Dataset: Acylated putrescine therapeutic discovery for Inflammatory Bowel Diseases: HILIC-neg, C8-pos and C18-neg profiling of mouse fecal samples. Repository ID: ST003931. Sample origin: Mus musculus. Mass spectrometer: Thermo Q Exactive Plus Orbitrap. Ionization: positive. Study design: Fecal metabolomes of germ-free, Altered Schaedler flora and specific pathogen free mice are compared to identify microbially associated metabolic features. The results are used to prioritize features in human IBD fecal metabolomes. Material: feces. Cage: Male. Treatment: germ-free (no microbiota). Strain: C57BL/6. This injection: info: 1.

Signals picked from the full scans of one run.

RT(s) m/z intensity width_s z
441 538.901 2.4e5 6 -
441 920.682 2.3e5 9 -
442 605.458 4.0e5 8 -
442 538.650 3.5e5 7 -
443 712.189 7.6e5 8 -
443 402.348 2.6e5 4 1
443 619.466 8.8e5 10 3
443 897.666 7.5e5 10 -
443 607.942 2.8e5 7 -
443 608.193 4.1e5 5 -
444 605.124 9.7e5 9 -
444 697.179 7.1e5 9 3
444 650.357 6.5e5 5 2
444 804.578 2.5e5 6 3
444 354.372 2.5e5 4 -
444 516.637 2.1e5 8 -
444 366.139 5.6e5 4 1
444 538.399 2.9e5 6 -
444 527.393 2.5e5 6 2
444 898.167 7.8e5 10 2
444 619.200 3.0e5 7 -
444 685.463 1.1e6 4 1
444 608.464 1.0e6 4 1
444 597.187 4.1e5 7 -
444 596.936 3.5e5 6 2
444 527.644 3.2e5 7 -
444 790.572 3.0e5 6 -
444 651.360 2.1e5 4 2
445 682.504 9.3e5 7 1
445 1015.240 2.1e5 7 1
445 645.471 5.6e5 4 1
445 819.589 2.1e5 7 -
445 790.237 3.7e5 7 -
445 566.417 3.2e5 3 -
445 698.182 2.7e5 8 -
445 682.838 1.1e6 8 3
445 775.562 4.9e5 8 -
445 805.247 2.4e5 8 -
446 668.497 7.9e5 8 -
446 585.929 3.2e5 7 2
